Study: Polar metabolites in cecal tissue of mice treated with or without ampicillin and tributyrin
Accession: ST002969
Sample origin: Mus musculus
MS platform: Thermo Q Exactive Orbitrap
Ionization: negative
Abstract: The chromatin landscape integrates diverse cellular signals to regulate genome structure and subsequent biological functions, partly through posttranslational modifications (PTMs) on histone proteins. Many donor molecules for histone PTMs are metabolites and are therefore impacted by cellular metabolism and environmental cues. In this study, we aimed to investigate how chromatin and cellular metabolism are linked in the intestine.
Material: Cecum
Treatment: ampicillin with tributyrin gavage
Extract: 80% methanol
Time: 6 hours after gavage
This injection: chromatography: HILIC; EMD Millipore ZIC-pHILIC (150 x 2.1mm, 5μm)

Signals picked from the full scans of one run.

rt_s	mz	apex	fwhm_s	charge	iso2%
1116	212.921	1.0e5	21	-	-
1116	154.915	5.6e4	25	-	-
1116	118.958	4.2e4	25	-	-
1116	490.762	5.3e4	27	1	45
1118	350.833	1.6e5	19	-	-
1118	73.001	1.3e5	19	-	-
1118	184.926	7.4e4	23	-	-
1118	296.882	6.8e4	21	-	-
1118	198.905	5.6e4	21	-	-
1118	125.979	4.7e4	23	-	-
1118	129.007	3.9e4	14	-	-
1118	518.756	8.0e4	25	-	-
1118	488.746	7.0e4	25	1	44
1118	602.718	6.8e4	25	1	46
1118	572.707	4.3e4	25	1	38
1118	686.680	4.2e4	27	1	63
1118	460.751	3.9e4	25	-	-
1120	238.877	3.0e5	21	-	-
1120	268.887	2.2e5	21	-	-
1120	72.970	1.8e5	29	-	-
1120	236.861	1.4e5	21	-	-
1120	322.838	1.3e5	17	-	-
1120	320.822	7.8e4	19	-	-
1120	282.867	7.2e4	17	-	-
1120	240.875	6.8e4	21	-	-
1120	270.886	6.0e4	19	-	-
1120	352.831	5.8e4	19	-	-
1120	118.931	5.3e4	27	-	-
1122	144.955	3.8e5	25	-	-
1122	160.949	1.3e5	27	-	-
1122	352.849	5.9e4	19	-	-
1122	324.836	5.0e4	17	-	-
1124	182.910	1.1e5	21	-	-
1124	56.996	7.9e4	8	-	-
1124	312.937	6.6e4	16	-	-
1124	97.984	5.1e4	29	-	-
1126	502.783	4.0e4	12	-	-
1127	73.001	1.6e5	15	-	-
1127	334.859	1.1e5	14	-	-
1127	306.864	9.6e4	14	-	-
1127	304.848	5.0e4	12	-	-
1128	481.978	4.2e4	19	1	-
1129	222.903	2.1e5	14	-	-
1129	252.913	1.3e5	14	-	-
1129	220.887	8.3e4	14	-	-
1129	119.035	4.8e4	507	-	-
1129	296.963	4.3e4	15	-	-
1129	336.875	4.0e4	12	-	-
1131	126.031	1.4e5	75	-	-
1131	138.942	8.7e4	14	-	-
1131	280.908	7.6e4	12	-	-
1131	252.896	7.3e4	14	-	-
1131	320.901	7.1e4	12	-	-
1131	288.875	5.9e4	14	-	-
1131	166.054	4.9e4	56	-	-
1132	440.824	5.0e4	10	-	-
1132	470.834	4.9e4	10	-	-
1132	442.839	4.1e4	10	-	-
1133	106.041	3.7e5	8	-	-
1133	318.885	2.0e5	12	-	-
1133	168.952	1.4e5	17	-	-
1133	196.947	1.4e5	15	-	-
1133	103.040	1.3e5	190	-	-
1133	290.890	1.2e5	12	-	-
1133	358.878	4.6e4	8	-	-
1133	356.862	4.5e4	10	-	-
1133	348.896	4.3e4	12	-	-
1133	184.947	4.1e4	12	-	-
1134	538.822	4.2e4	12	-	-
1135	206.929	3.5e5	15	-	-
1135	302.911	2.7e5	15	-	-
1135	236.939	2.6e5	15	-	-
1135	264.934	2.1e5	14	-	-
1135	166.936	1.4e5	15	-	-
1135	204.913	1.2e5	14	-	-
1135	272.901	1.2e5	15	-	-
1135	130.051	1.1e5	246	-	-
1135	320.883	4.3e4	6	-	-
1136	522.848	6.7e4	12	1	14
1136	454.861	6.4e4	12	-	-
1136	494.853	4.4e4	12	-	-
1137	274.916	2.1e5	15	-	-
1137	304.927	1.2e5	15	-	-
1137	342.904	1.1e5	13	-	-
1137	258.992	4.6e4	25	-	-
1137	213.002	4.0e4	27	-	-
1138	590.835	5.5e4	12	-	-
1138	492.837	4.1e4	12	-	-
1139	332.922	1.2e5	12	-	-
1139	112.017	5.7e4	25	-	-
1139	244.906	4.9e4	10	-	-
1139	506.874	1.3e5	15	1	6
1139	438.886	9.1e4	12	1	11
1139	468.897	8.1e4	13	1	13
1139	478.879	7.9e4	15	1	-
1141	112.946	1.3e5	10	-	-
1141	340.888	7.6e4	15	-	-
1141	370.899	7.6e4	15	-	-
1141	372.914	4.9e4	15	-	-
1141	574.861	1.2e5	13	1	6
1141	448.869	7.5e4	15	-	-
1141	446.853	7.0e4	15	-	-
1141	476.863	6.8e4	15	1	6
1141	546.867	6.7e4	13	-	-
1141	440.902	6.3e4	15	1	7
1141	544.851	5.9e4	13	1	-
1141	536.884	5.2e4	15	1	8
1141	516.856	4.9e4	13	-	-
1141	514.840	4.7e4	15	-	-
1141	612.838	4.1e4	13	1	-
1143	106.041	3.3e5	6	-	-
1143	145.051	6.0e4	8	-	-
1143	312.893	4.8e4	13	-	-
1143	232.944	4.4e4	27	-	-
1143	642.850	5.8e4	13	-	-
1145	326.930	3.4e5	19	-	-
1145	122.968	2.9e5	27	-	-
1145	73.001	2.6e5	17	-	-
1145	68.996	8.8e4	31	-	-
1145	144.975	8.1e4	31	-	-
1145	424.928	5.7e4	17	-	-
1147	354.925	3.5e5	17	-	-
1147	150.962	3.2e5	25	-	-
1147	188.939	2.3e5	23	-	-
1147	128.981	2.1e5	37	-	-
1147	384.935	1.9e5	17	-	-
1147	296.919	1.8e5	19	-	-
1147	162.960	1.8e5	23	-	-
1147	140.978	1.1e5	23	-	-
1147	166.957	1.1e5	19	-	-
1147	392.902	1.0e5	17	-	-
1147	364.907	9.7e4	17	-	-
1147	394.917	9.5e4	17	-	-
1147	254.926	8.1e4	23	-	-
1147	104.954	7.0e4	27	-	-
1147	124.983	6.6e4	21	-	-
1147	362.891	5.8e4	17	-	-
1147	452.923	2.9e5	17	1	3
1147	462.905	2.4e5	19	1	3
1147	520.910	1.7e5	17	1	-
1147	500.882	1.3e5	19	-	-
1147	498.866	1.2e5	21	-	-
1147	492.916	1.1e5	17	1	-
1147	470.871	8.6e4	19	1	-
1147	538.859	5.8e4	29	-	-
1147	468.856	5.8e4	19	-	-
1149	256.927	3.9e5	19	-	-
1149	324.914	3.3e5	17	-	-
1149	168.973	2.3e5	25	-	-
1149	356.940	2.1e5	17	-	-
1149	102.957	1.9e5	31	-	-
1149	228.932	1.3e5	23	-	-
1149	230.530	8.1e4	13	-	-
1149	184.968	5.9e4	29	-	-
1149	221.969	5.3e4	17	-	-
1149	280.989	4.7e4	27	-	-
1149	334.896	4.6e4	13	-	-
1149	490.900	3.6e5	17	1	-
1149	558.887	2.8e5	19	1	-
1149	460.890	2.3e5	19	1	-
1149	530.893	1.7e5	19	1	5
1149	528.877	1.6e5	21	1	-
1149	626.875	1.5e5	31	1	4
1149	596.865	9.8e4	29	-	-
1149	598.880	9.5e4	27	1	-
1149	566.854	9.2e4	29	-	-
1149	568.870	8.3e4	29	1	-
1149	694.863	7.8e4	31	1	-
1149	536.843	6.1e4	29	-	-
1149	664.852	5.3e4	31	-	-
1149	762.850	4.5e4	31	1	-
1149	666.868	4.5e4	29	-	-
1149	588.898	4.3e4	19	1	-
1149	604.831	4.3e4	31	-	-
1149	732.840	4.1e4	29	-	-
1149	606.847	4.0e4	31	-	-
1149	636.858	4.0e4	31	-	-
1151	422.912	6.9e4	21	-	-
1151	634.842	5.8e4	29	-	-
1152	80.012	2.9e5	25	-	-
1152	181.976	7.2e4	27	-	-
1152	317.951	5.1e4	21	-	-
1152	154.982	4.5e4	21	-	-
1153	672.818	3.9e4	31	-	-
1154	213.086	1.5e5	23	-	-
1154	129.039	4.2e4	472	-	-
1155	702.829	4.1e4	31	-	-
1156	153.113	5.7e4	19	-	-
1158	125.900	4.5e4	13	-	-
1160	112.017	3.9e4	10	-	-
1161	824.726	4.1e4	29	-	-
1166	181.072	3.9e4	209	-	-
1168	60.977	4.4e4	35	-	-
1170	62.997	1.5e5	515	-	-
1170	131.083	1.3e5	12	-	-
1170	61.008	3.9e4	10	-	-
1174	170.997	4.2e4	55	-	-
1176	131.083	1.4e5	14	-	-
1176	183.113	1.3e5	25	-	-
1176	170.021	1.2e5	225	-	-
